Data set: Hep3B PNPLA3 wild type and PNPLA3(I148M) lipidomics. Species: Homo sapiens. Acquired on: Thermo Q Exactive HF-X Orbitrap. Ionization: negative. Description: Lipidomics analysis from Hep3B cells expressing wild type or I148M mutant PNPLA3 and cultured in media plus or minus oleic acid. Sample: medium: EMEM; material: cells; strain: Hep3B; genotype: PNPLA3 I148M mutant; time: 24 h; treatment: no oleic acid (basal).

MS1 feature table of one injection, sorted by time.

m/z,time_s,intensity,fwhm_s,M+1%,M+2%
231.9313,13,3.1e5,4,-,-
804.5760,13,1.1e5,4,53,-
348.8591,13,6.3e4,3,-,-
660.7090,13,5.5e4,3,-,-
830.5913,13,5.2e4,4,-,-
210.8836,42,5.5e4,42,-,-
380.0822,49,7.5e4,5,-,-
357.0551,49,6.8e4,5,-,-
205.8392,50,3.1e5,3,-,-
207.8363,50,3.1e5,3,-,-
215.8681,50,1.3e5,4,-,-
209.8334,50,8.7e4,3,-,-
217.8651,50,7.2e4,3,-,-
267.0734,52,3.8e5,10,12,-
306.9190,52,1.8e5,4,-,-
242.9432,52,1.7e5,14,-,-
238.9314,52,1.7e5,4,-,-
312.0949,52,1.7e5,11,12,-
243.0619,52,1.4e5,11,9,-
231.9918,52,1.2e5,6,-,-
369.0437,52,1.2e5,8,23,-
264.9344,52,1.1e5,4,-,-
374.9063,52,1.1e5,4,-,-
217.9761,52,1.1e5,6,-,-
310.9309,52,9.6e4,9,-,-
332.9217,52,8.6e4,6,-,-
578.8685,52,8.1e4,6,-,-
442.8937,52,8.1e4,6,-,-
249.9637,52,8.0e4,5,-,-
289.0677,52,7.6e4,11,14,-
510.8812,52,7.3e4,6,-,-
335.0611,52,6.4e4,4,-,-
214.0482,52,6.4e4,8,-,-
308.9159,52,6.2e4,4,-,-
240.9284,52,6.1e4,5,-,-
646.8561,52,4.8e4,9,-,-
353.0490,52,4.3e4,6,-,-
376.9032,52,4.2e4,5,-,-
452.9225,53,2.5e5,6,-,-
520.9100,53,1.6e5,7,-,-
588.8976,53,1.5e5,7,-,-
202.9284,53,1.2e5,6,-,-
226.9657,53,8.3e4,8,-,-
298.9429,53,8.2e4,7,-,-
656.8850,53,8.2e4,7,-,-
724.8732,53,7.1e4,7,-,-
249.0225,53,5.5e4,10,-,-
604.8715,53,4.8e4,6,-,-
468.8963,53,4.2e4,6,-,-
302.1011,53,4.1e4,8,-,-
294.9530,53,4.1e4,6,-,-
536.8840,53,3.9e4,10,-,-
248.9020,54,1.3e5,8,-,-
792.8601,54,4.2e4,6,-,-
259.0975,55,5.9e4,7,-,-
335.1288,56,6.9e4,7,28,-
251.0957,56,5.0e4,7,-,-
457.1657,56,4.9e4,4,-,-
224.8798,56,3.9e4,10,-,-
227.0710,57,2.8e5,7,14,-
351.1237,57,1.4e5,6,17,-
238.0718,57,1.1e5,6,-,-
333.1130,57,9.6e4,9,26,-
222.8777,57,9.3e4,10,-,-
219.8782,57,5.9e4,9,-,-
305.0818,57,4.9e4,5,-,-
211.0760,57,4.9e4,6,-,-
216.8792,57,4.7e4,9,-,-
239.0922,57,4.2e4,8,-,-
304.1093,57,4.0e4,6,-,-
517.2019,58,2.5e5,8,37,7
447.1342,58,2.0e5,6,28,9
623.2437,58,1.4e5,7,45,10
922.4806,58,1.0e5,11,52,-
543.0729,58,1.0e5,8,35,-
729.2856,58,7.2e4,8,41,-
220.8770,58,6.2e4,10,-,-
631.1948,58,5.4e4,10,40,-
229.0867,58,4.7e4,9,-,-
214.5000,58,4.6e4,18,-,-
439.1549,58,4.3e4,6,-,-
582.8806,58,3.9e4,8,-,-
242.1759,58,2.8e5,8,14,-
211.0971,58,1.0e5,8,-,-
287.0674,58,5.9e4,4,-,-
419.1111,59,1.6e5,11,24,-
525.1529,59,1.0e5,10,41,-
491.1921,59,9.4e4,11,-,-
473.1814,59,3.9e4,7,-,-
266.9889,60,4.5e4,8,-,-
679.1348,60,4.1e4,13,-,-
295.1549,61,1.1e5,8,20,-
399.0694,61,4.5e4,6,-,-
441.2502,62,3.9e4,10,-,-
433.1402,64,2.8e5,7,27,6
258.0770,65,1.5e5,8,17,-
423.1635,65,1.0e5,8,23,-
210.8836,67,1.2e5,11,-,-
212.8813,67,8.3e4,12,-,-
293.1758,68,3.5e5,9,-,-
509.2375,68,4.5e4,9,-,-
327.0872,70,4.6e4,10,-,-
297.1528,70,2.4e5,6,17,6
239.1286,70,1.1e5,8,13,-
236.1051,70,7.2e4,9,-,-
269.0819,70,6.5e4,8,17,-
294.1792,70,6.2e4,10,-,-
221.1544,70,4.6e4,9,-,-
356.0751,72,1.5e5,8,21,-
387.2864,74,1.5e5,7,23,-
308.0750,74,1.0e5,9,18,-
309.1740,76,3.6e5,7,14,-
278.1397,79,5.7e4,10,22,-
433.1402,80,2.0e5,6,26,-
388.1554,80,1.7e5,11,30,-
293.1394,80,1.5e5,11,19,-
353.2003,81,2.0e5,7,18,-
502.1484,81,8.6e4,13,32,-
397.2264,84,1.0e5,8,19,-
441.2525,86,4.3e4,11,28,-
280.1554,87,4.0e4,12,-,-
325.1842,90,2.7e5,18,20,7
315.2539,90,3.9e4,21,-,-
586.3152,93,4.3e4,9,50,-
619.2888,95,1.6e5,5,32,9
498.2626,95,9.5e4,7,32,-
481.2570,95,7.7e4,7,27,-
415.3177,97,4.6e4,8,-,-
353.2003,98,2.8e5,7,20,5
221.1543,98,4.8e4,10,-,-
397.2263,102,1.7e5,6,21,-
452.2785,104,6.4e4,8,23,-
441.2525,105,8.7e4,6,30,-
339.1997,106,1.5e5,25,-,-
424.2469,106,1.4e5,6,21,-
391.2853,106,1.1e5,8,22,-
612.3305,106,7.1e4,11,36,13
485.2787,107,4.2e4,6,30,-
524.2780,110,3.0e5,7,28,6
250.1446,111,8.2e4,10,15,-
588.3306,112,1.5e5,11,35,7
478.2937,112,8.5e4,10,27,-
326.1876,113,5.8e4,11,-,-
564.3305,115,1.2e5,17,32,8
471.2669,117,8.6e4,8,29,-
552.2734,117,7.5e4,7,29,-
476.2782,118,8.8e4,8,31,-
231.9313,122,2.8e5,11,-,-
571.2887,123,4.0e4,5,18,-
264.1605,124,1.5e5,18,17,-
528.2730,124,7.2e4,7,25,-
483.2727,125,2.5e5,7,26,6
526.3148,126,1.8e5,9,25,6
378.1534,126,4.3e4,16,-,-
614.3460,126,4.0e4,12,41,-
337.2054,128,1.5e5,6,16,-
438.2625,128,5.7e4,6,19,-
597.3045,130,7.2e4,7,36,-
502.2938,133,5.1e4,8,24,-
552.3306,135,1.0e5,10,28,8
451.1255,135,7.0e4,12,33,-
383.1383,136,4.0e4,7,-,-
464.2781,137,8.2e4,8,29,-
590.3466,138,5.0e4,20,32,-
381.2316,142,9.9e4,6,20,-
495.1882,147,2.8e5,6,27,13
699.3810,147,5.3e4,6,-,-
473.2824,148,3.1e5,6,31,-
381.1952,148,6.1e4,6,-,-
222.8778,149,4.3e4,51,-,-
425.2580,150,6.7e4,7,-,-
212.9104,150,4.9e4,31,-,-
314.1122,152,6.7e4,248,-,-
540.5642,152,6.7e4,5,-,-
348.9539,152,4.2e4,7,-,-
401.0825,152,4.0e4,11,-,-
387.1033,153,4.1e4,6,-,-
676.3057,154,1.0e5,8,-,-
212.8813,154,7.0e4,16,-,-
207.0882,154,4.5e4,29,-,-
608.3179,154,3.7e5,8,31,-
1035.6616,154,1.2e5,7,49,-
536.6879,154,5.2e4,9,-,-
249.9635,155,1.5e5,26,-,-
214.4982,155,1.3e5,12,-,-
670.2884,155,8.6e4,7,-,-
744.2929,155,7.4e4,10,-,-
540.1049,155,6.9e4,7,-,-
302.8301,155,5.7e4,20,-,-
481.3314,155,4.1e4,6,-,-
299.9188,156,2.0e5,18,-,-
947.6105,156,9.0e4,6,-,-
297.0588,156,5.7e4,11,-,-
806.2628,156,5.6e4,7,-,-
256.9549,156,5.4e4,24,-,-
212.9644,156,5.1e4,30,-,-
588.2532,156,4.9e4,6,-,-
520.2653,157,2.6e5,6,24,-
255.2327,157,1.3e5,10,-,-
359.0710,157,5.1e4,9,-,-
321.2103,158,1.2e5,5,-,-
250.9646,158,5.3e4,7,-,-
297.2433,158,4.5e4,16,-,-
541.3089,159,5.6e4,4,-,-
515.2626,160,1.2e5,13,-,-
447.2748,160,6.8e4,8,-,-
441.2468,161,1.3e5,13,-,-
203.0596,161,5.2e4,15,-,-
574.4203,161,5.1e4,11,-,-
212.9787,162,3.5e5,25,-,-
232.9862,162,2.3e5,26,-,-
512.3626,162,8.8e4,9,-,-
703.3485,162,7.2e4,5,-,-
373.2596,162,7.1e4,8,-,-
407.1686,162,5.2e4,15,-,-
641.3773,163,2.8e5,8,33,-
214.4964,163,1.3e5,13,-,-
709.3651,163,7.1e4,10,-,-
567.3238,163,4.6e4,11,-,-
430.0689,163,4.2e4,10,-,-
569.4083,163,3.9e4,9,-,-
634.3333,164,1.1e5,11,-,-
1101.7803,164,6.3e4,6,-,-
573.6400,164,6.2e4,4,-,-
486.9966,164,6.1e4,16,-,-
262.0747,164,5.1e4,28,-,-
614.2684,164,4.9e4,11,-,-
638.3675,164,4.8e4,15,-,-
264.9343,164,4.5e4,15,-,-
210.9687,165,7.9e4,108,-,-
288.2927,165,6.5e4,8,-,-
1006.6857,165,6.1e4,6,-,-
401.0825,165,5.6e4,17,-,-
275.0762,166,9.2e4,39,-,-
281.2485,166,6.6e4,16,-,-
207.9307,166,4.0e4,34,-,-
271.0159,167,2.0e5,27,-,-
491.2624,167,1.7e5,14,-,-
546.2812,167,1.3e5,9,-,-
553.3249,167,1.2e5,8,-,-
203.0596,167,4.8e4,8,-,-
479.3178,167,4.6e4,5,-,-
492.2660,170,5.6e4,14,-,-
550.3148,170,3.9e4,10,-,-
423.2751,171,9.6e4,7,-,-
480.3102,174,5.0e4,8,-,-
339.2327,178,5.0e4,12,-,-
524.3357,181,1.2e5,13,37,-
436.2832,186,1.1e5,8,25,-
599.3203,187,3.6e5,6,31,7
511.3041,188,9.1e4,7,26,-
666.3993,188,4.3e4,22,38,-
526.3515,190,1.3e5,12,29,6
494.3254,192,5.6e4,11,23,-
438.2990,192,5.4e4,6,27,-
524.2997,193,4.2e4,13,40,-
271.2280,195,1.4e5,7,16,-
466.2937,196,3.4e5,7,28,4
537.3199,196,4.9e4,7,28,-
664.4198,198,5.0e4,9,36,-
580.3622,198,7.7e4,13,34,-
552.3673,198,4.5e4,10,33,-
492.3097,202,1.1e5,8,27,-
327.2329,209,2.0e5,12,27,-
297.2435,209,6.0e4,12,21,-
353.1427,216,5.5e4,13,-,-
555.1549,216,3.9e4,7,-,-
446.9056,220,4.2e4,71,-,-
398.1402,220,4.1e4,10,25,-
384.9353,221,2.0e5,31,-,-
253.2171,221,9.3e4,7,21,-
368.9615,221,5.5e4,7,-,-
514.8928,221,4.1e4,46,-,-
303.2329,228,1.6e5,13,18,-
375.2753,230,1.0e5,7,-,-
443.2624,230,8.1e4,15,27,-
694.4303,231,2.2e5,24,45,11
720.4459,234,8.2e4,20,-,-
834.2947,237,5.0e4,16,-,-
1091.7259,238,9.3e4,8,-,-
299.9190,238,9.2e4,22,-,-
636.3494,239,3.5e5,12,30,-
772.3244,239,9.1e4,9,-,-
555.1540,239,6.6e4,4,-,-
572.3317,239,5.2e4,13,-,-
704.3370,240,1.2e5,11,57,-
698.3200,240,6.3e4,14,-,-
568.6093,240,6.2e4,11,-,-
302.8297,240,6.0e4,5,-,-
568.1047,240,4.8e4,9,-,-
594.3408,240,4.8e4,6,-,-
564.4325,240,4.7e4,12,-,-
840.3116,240,4.6e4,12,-,-
766.3066,240,4.5e4,12,-,-
359.0708,240,4.4e4,16,-,-
242.9944,240,4.2e4,34,-,-
1092.7284,241,6.8e4,7,-,-
329.2485,241,4.9e4,5,-,-
207.0883,242,7.3e4,12,-,-
902.2820,242,5.6e4,7,-,-
632.3930,242,4.5e4,13,-,-
429.2825,242,4.3e4,9,-,-
283.2640,243,1.3e5,9,-,-
214.4950,243,1.2e5,12,-,-
1003.6723,243,1.1e5,9,63,-
616.2841,243,8.8e4,8,-,-
264.9343,243,7.0e4,16,-,-
678.2541,243,4.8e4,5,-,-
340.2031,243,4.7e4,15,-,-
548.2970,243,3.1e5,8,32,-
469.2779,243,3.1e5,13,38,-
401.2906,243,2.2e5,12,26,-
610.2668,243,9.2e4,7,-,-
279.2329,243,7.6e4,8,-,-
391.2621,243,6.1e4,14,-,-
407.1683,243,6.0e4,12,-,-
473.2826,243,5.5e4,7,-,-
752.2590,243,4.3e4,8,-,-
232.9863,244,3.2e5,31,-,-
271.0159,244,2.0e5,43,-,-
348.9540,244,6.4e4,36,-,-
684.2708,244,5.5e4,7,-,-
344.9789,244,5.1e4,22,-,-
483.3923,244,4.0e4,6,-,-
477.2551,244,3.9e4,6,-,-
430.0691,245,5.4e4,15,-,-
329.0325,247,1.1e5,57,-,-
210.9687,250,5.4e4,83,-,-
578.3463,257,4.4e4,18,46,-
828.4058,260,4.5e4,17,52,-
582.3777,271,7.2e4,14,30,-
494.3252,276,4.4e4,9,37,-
552.3672,285,7.6e4,18,27,-
464.3144,289,2.9e5,8,25,-
554.3827,295,8.1e4,15,33,-
299.2591,296,7.0e4,7,19,-
582.3777,297,1.6e5,13,32,7
466.3303,297,5.7e4,8,30,-
494.3253,301,9.5e4,8,26,-
635.4167,310,9.7e4,7,43,-
400.1556,311,6.9e4,12,-,-
348.9540,311,4.3e4,31,-,-
355.1582,316,1.6e5,13,-,-
520.9099,316,9.3e4,24,-,-
371.1531,318,9.7e4,7,35,-
207.0882,318,8.2e4,23,-,-
239.0922,318,6.3e4,19,-,-
686.8387,318,3.9e4,23,-,-
255.2328,318,3.4e5,8,18,-
747.6170,318,2.6e5,17,-,-
293.1758,318,2.3e5,17,19,-
473.2824,318,1.6e5,17,35,-
294.9501,318,8.3e4,18,-,-
221.1543,318,6.7e4,17,-,-
301.2383,318,5.4e4,7,-,-
407.1686,318,5.1e4,22,-,-
210.8836,319,7.2e4,27,-,-
409.3111,319,6.5e4,20,-,-
329.2334,319,4.1e4,21,-,-
333.0952,321,4.8e4,21,-,-
840.6212,322,1.1e5,18,-,-
300.9751,322,6.2e4,23,-,-
759.5909,323,4.7e4,24,-,-
297.2433,324,5.0e4,19,-,-
588.8978,324,5.0e4,18,-,-
232.9863,325,2.6e5,26,-,-
316.9476,325,1.9e5,20,-,-
582.8804,325,8.4e4,19,-,-
715.6129,325,8.2e4,24,56,40
563.5041,325,5.4e4,10,-,-
372.9013,325,5.1e4,19,-,-
498.9177,325,4.7e4,9,-,-
482.8765,325,4.5e4,17,-,-
857.5982,325,4.1e4,14,-,-
262.0748,325,3.9e4,22,-,-
378.9183,326,1.9e5,21,-,-
397.1686,326,1.8e5,11,29,-
242.9432,326,1.5e5,25,-,-
736.5851,326,1.5e5,23,70,-
550.8635,326,6.3e4,16,-,-
362.9416,326,5.3e4,12,-,-
760.5863,326,5.1e4,27,-,-
841.6234,326,4.4e4,17,-,-
327.2539,327,1.6e5,12,22,-
514.8926,327,1.2e5,18,-,-
368.9614,327,9.0e4,24,-,-
349.2359,327,7.3e4,12,-,-
748.6198,327,6.7e4,17,-,-
236.1051,327,5.9e4,19,-,-
288.9365,327,5.0e4,15,-,-
400.9091,327,4.3e4,17,-,-
791.6134,327,4.2e4,21,-,-
566.9049,327,4.0e4,17,-,-
726.6450,328,3.3e5,17,32,-
481.3321,328,1.3e5,16,33,-
304.9139,328,1.0e5,20,-,-
452.9226,328,9.8e4,19,-,-
440.8886,328,8.1e4,17,-,-
214.4968,328,8.1e4,19,-,-
508.8760,328,7.4e4,20,-,-
